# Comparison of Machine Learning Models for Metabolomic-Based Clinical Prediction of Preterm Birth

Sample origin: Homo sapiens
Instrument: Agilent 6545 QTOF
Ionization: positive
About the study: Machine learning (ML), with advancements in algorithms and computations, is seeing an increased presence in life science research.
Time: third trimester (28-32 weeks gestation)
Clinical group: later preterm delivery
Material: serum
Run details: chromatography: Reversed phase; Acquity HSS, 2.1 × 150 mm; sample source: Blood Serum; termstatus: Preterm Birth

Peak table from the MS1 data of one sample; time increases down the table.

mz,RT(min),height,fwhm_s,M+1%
254.136,4.32,1.0e3,3,-
202.180,4.32,9.0e2,3,-
419.756,4.32,6.4e2,13,-
275.144,4.33,6.8e2,6,-
560.311,4.33,6.0e2,12,-
781.444,4.34,9.0e2,14,42
386.203,4.34,8.4e2,3,-
456.249,4.34,6.6e2,3,-
441.738,4.34,5.9e2,13,-
779.431,4.34,4.1e2,21,-
876.484,4.34,5.9e2,11,-
174.068,4.34,4.9e2,3,-
197.079,4.35,2.6e3,4,-
376.906,4.35,1.7e3,4,-
400.219,4.35,9.6e2,12,-
766.301,4.35,4.7e2,4,75
752.302,4.35,1.1e3,3,66
862.494,4.35,9.5e2,11,-
755.310,4.35,8.9e2,4,77
989.564,4.35,8.8e2,16,-
179.068,4.35,6.7e2,7,-
816.459,4.35,6.4e2,12,46
763.292,4.35,5.4e2,4,76
507.194,4.35,4.5e2,3,-
167.067,4.35,4.3e2,3,-
376.656,4.36,2.5e3,4,36
214.105,4.36,1.0e3,4,-
114.091,4.36,7.8e2,5,-
496.549,4.36,5.9e2,4,70
560.808,4.36,4.5e2,23,-
99.080,4.36,4.2e2,2,-
450.743,4.36,4.2e2,10,-
763.434,4.36,2.3e3,15,47
136.075,4.36,1.0e3,5,-
489.891,4.36,9.0e2,4,-
746.418,4.36,6.8e2,3,53
247.141,4.36,6.2e2,3,-
183.033,4.36,4.9e2,3,-
189.050,4.37,6.2e2,4,-
620.339,4.37,4.4e2,18,-
110.008,4.37,4.2e2,17,-
253.104,4.38,1.5e3,8,-
166.122,4.38,8.4e2,3,-
120.055,4.38,4.9e2,3,-
583.311,4.38,4.1e2,7,-
545.268,4.38,4.0e2,3,-
333.151,4.39,4.7e2,4,-
96.960,4.39,4.5e2,40,-
293.083,4.39,4.3e2,2,-
106.004,4.39,4.0e2,8,-
173.108,4.40,6.3e2,5,-
239.088,4.40,2.1e3,16,-
303.140,4.40,1.7e3,7,-
161.057,4.40,6.6e2,3,-
377.177,4.40,5.8e2,4,-
451.213,4.40,4.3e2,2,-
427.754,4.40,4.0e2,9,-
284.146,4.41,7.7e2,4,-
235.070,4.41,7.2e2,3,-
528.289,4.41,4.7e2,15,-
506.277,4.41,7.8e2,12,60
477.306,4.42,1.6e3,8,-
183.101,4.42,4.9e2,8,-
419.511,4.42,4.8e2,2,77
361.183,4.42,4.2e2,3,-
303.166,4.42,7.2e2,13,-
111.117,4.42,4.5e2,2,-
172.132,4.42,4.0e2,3,-
609.789,4.43,1.6e3,3,68
497.272,4.43,1.5e3,19,-
255.119,4.43,1.3e3,7,-
739.328,4.43,1.2e3,3,70
252.066,4.43,4.4e2,3,-
223.093,4.43,2.5e3,8,-
486.280,4.43,5.7e2,12,-
263.115,4.44,6.3e2,3,-
238.108,4.44,4.9e2,6,-
709.405,4.44,4.3e2,18,-
195.063,4.44,4.0e2,6,-
516.758,4.45,1.2e3,4,53
475.290,4.45,7.4e2,11,-
663.381,4.45,5.0e2,6,-
973.562,4.45,4.5e2,18,-
498.275,4.45,4.0e2,18,-
749.381,4.45,2.7e3,3,30
347.159,4.45,5.6e2,3,-
990.567,4.45,4.7e2,18,-
253.152,4.46,5.6e2,3,-
258.131,4.46,7.2e2,9,-
497.773,4.46,6.9e2,13,-
242.150,4.46,4.1e2,2,-
478.308,4.46,4.0e2,10,-
971.555,4.47,2.7e3,14,55
455.261,4.47,2.6e3,5,25
209.114,4.47,1.0e3,5,-
285.130,4.47,8.1e2,7,-
257.099,4.48,1.3e3,4,-
848.486,4.48,7.9e2,31,-
167.013,4.48,5.0e2,70,-
251.088,4.48,4.6e2,5,-
